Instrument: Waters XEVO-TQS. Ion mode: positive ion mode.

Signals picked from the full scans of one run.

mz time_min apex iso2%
148.636 7.64 2.6e7 -
83.518 7.64 2.3e7 -
172.463 7.64 2.1e7 -
171.581 7.64 2.1e7 -
377.056 7.64 2.1e7 -
376.867 7.64 1.9e7 -
114.407 7.64 1.9e7 -
303.063 7.67 3.0e7 -
303.252 7.67 2.9e7 -
302.937 7.67 2.8e7 -
149.266 7.67 2.7e7 -
318.505 7.67 2.7e7 -
149.329 7.67 2.5e7 -
264.868 7.67 2.4e7 -
303.378 7.67 2.2e7 -
409.640 7.67 2.2e7 -
303.693 7.67 2.1e7 -
376.993 7.67 2.1e7 -
377.245 7.67 2.1e7 -
320.080 7.67 2.1e7 -
377.119 7.67 2.0e7 -
377.371 7.67 2.0e7 -
451.991 7.67 2.0e7 -
409.198 7.67 2.0e7 -
454.134 7.67 1.9e7 -
431.824 7.67 1.9e7 -
454.071 7.67 1.8e7 -
318.631 7.70 5.4e7 -
319.450 7.70 5.2e7 -
393.694 7.70 4.8e7 -
264.616 7.70 4.7e7 -
411.530 7.70 3.0e7 -
303.189 7.70 2.8e7 -
303.126 7.70 2.7e7 -
410.081 7.70 2.7e7 -
410.207 7.70 2.7e7 -
303.000 7.70 2.7e7 -
265.183 7.70 2.7e7 -
265.246 7.70 2.7e7 -
409.955 7.70 2.6e7 -
264.742 7.70 2.6e7 -
409.892 7.70 2.6e7 -
450.542 7.70 2.6e7 -
259.888 7.70 2.6e7 -
260.330 7.70 2.6e7 -
409.766 7.70 2.4e7 -
265.372 7.70 2.3e7 -
302.748 7.70 2.3e7 -
264.805 7.70 2.3e7 -
409.703 7.70 2.3e7 -
280.247 7.70 2.3e7 -
320.270 7.70 2.2e7 -
377.182 7.70 2.2e7 -
320.207 7.70 2.2e7 -
409.261 7.70 2.1e7 -
364.766 7.70 2.1e7 -
320.017 7.70 2.1e7 -
430.626 7.70 2.1e7 -
320.143 7.70 2.1e7 -
431.509 7.70 2.0e7 -
376.930 7.70 2.0e7 -
452.117 7.70 2.0e7 -
377.308 7.70 2.0e7 -
279.806 7.70 1.9e7 -
305.143 7.74 2.3e7 -
305.080 7.74 2.2e7 -
409.324 7.74 2.1e7 -
454.197 7.74 2.0e7 -
454.260 7.74 1.9e7 -
304.828 7.77 2.5e7 -
305.269 7.77 2.4e7 -
304.954 7.77 2.3e7 -
305.017 7.77 2.3e7 -
304.891 7.77 2.2e7 -
305.395 7.80 2.3e7 -
430.248 7.80 2.2e7 -
429.933 7.80 2.2e7 -
429.996 7.80 1.9e7 -
430.059 7.80 1.9e7 -
334.766 7.84 8.1e6 -
458.860 7.87 1.6e7 -
215.325 7.87 6.2e6 -
333.757 7.91 5.0e7 -
245.013 7.91 1.5e7 -
244.761 7.91 1.4e7 -
244.824 7.91 1.3e7 -
244.635 7.91 9.6e6 -
244.572 7.91 6.7e6 -
327.203 7.91 6.5e6 -
261.968 7.94 2.4e7 -
262.031 7.94 2.2e7 -
262.157 7.94 2.1e7 -
262.094 7.94 2.1e7 -
262.346 7.94 2.1e7 -
262.283 7.94 2.0e7 -
262.220 7.94 2.0e7 -
261.905 7.94 2.0e7 -
261.716 7.94 1.8e7 -
261.779 7.94 1.8e7 -
261.842 7.94 1.7e7 -
262.409 7.94 1.6e7 -
261.653 7.94 1.6e7 -
334.640 7.94 1.6e7 -
245.265 7.94 1.4e7 -
245.139 7.94 1.3e7 -
244.887 7.94 1.3e7 -
245.328 7.94 1.3e7 -
244.698 7.94 1.1e7 -
245.391 7.94 1.1e7 -
459.617 7.94 1.1e7 -
261.590 7.94 9.9e6 -
327.266 7.94 6.0e6 -
334.514 7.97 2.0e7 -
414.051 7.97 5.5e6 -
232.848 8.01 6.2e6 -
233.037 8.01 4.6e6 -
409.513 8.01 4.5e6 -
334.262 8.04 2.1e7 -
274.070 8.04 1.8e7 -
274.196 8.04 1.7e7 -
274.133 8.04 1.7e7 -
274.322 8.04 1.6e7 -
273.881 8.04 1.6e7 -
274.385 8.04 1.5e7 -
273.755 8.04 1.5e7 -
273.692 8.04 1.4e7 -
274.448 8.04 1.3e7 -
485.897 8.04 7.8e6 -
317.812 8.04 7.4e6 -
317.685 8.04 6.4e6 -
273.944 8.07 1.9e7 -
274.259 8.07 1.9e7 -
486.212 8.07 1.8e7 -
274.007 8.07 1.8e7 -
273.818 8.07 1.7e7 -
279.743 8.07 1.6e7 -
273.629 8.07 1.2e7 -
279.616 8.07 1.1e7 -
318.064 8.07 7.8e6 -
317.748 8.07 6.4e6 -
305.773 8.07 5.6e6 -
188.978 8.07 5.5e6 -
142.017 8.11 1.8e7 -
141.954 8.11 1.7e7 -
279.680 8.11 1.4e7 -
362.056 8.11 1.3e7 -
124.178 8.11 7.2e6 -
124.115 8.11 6.4e6 -
318.379 8.11 6.4e6 -
125.060 8.11 6.1e6 -
388.590 8.11 4.5e6 -
304.765 8.14 2.7e7 -
362.560 8.14 1.2e7 -
453.188 8.14 9.5e6 -
452.936 8.14 9.0e6 -
452.810 8.14 8.6e6 -
317.875 8.14 8.3e6 -
318.001 8.14 7.9e6 -
452.873 8.14 7.4e6 -
239.908 8.14 6.6e6 -
244.005 8.14 4.9e6 -
326.320 8.14 4.0e6 -
244.131 8.14 3.9e6 -
303.756 8.17 4.2e7 -
453.315 8.17 1.0e7 -
453.252 8.17 9.6e6 -
453.062 8.17 8.9e6 -
452.999 8.17 8.7e6 -
388.211 8.17 5.8e6 -
388.463 8.17 5.5e6 -
189.230 8.17 5.2e6 -
244.383 8.17 4.8e6 -
362.119 8.21 1.3e7 -
388.085 8.21 5.4e6 -
388.022 8.21 5.0e6 -
304.639 8.24 5.0e7 -
305.206 8.24 2.3e7 -
305.332 8.24 2.1e7 -
142.206 8.24 2.1e7 -
142.143 8.24 2.0e7 -
142.080 8.24 1.9e7 -
142.269 8.24 1.9e7 -
141.891 8.24 1.9e7 -
141.828 8.24 1.8e7 -
141.765 8.24 1.8e7 -
141.702 8.24 1.7e7 -
142.332 8.24 1.6e7 -
95.433 8.24 1.6e7 -
141.639 8.24 1.4e7 -
142.395 8.24 1.4e7 -
141.576 8.24 1.1e7 -
459.554 8.24 1.1e7 -
123.737 8.24 5.3e6 -
388.526 8.24 5.0e6 -
326.383 8.24 4.5e6 -
411.026 8.24 4.0e6 -
410.963 8.24 3.8e6 -
334.892 8.24 3.8e6 -
326.005 8.24 3.8e6 -
303.819 8.27 5.3e7 -
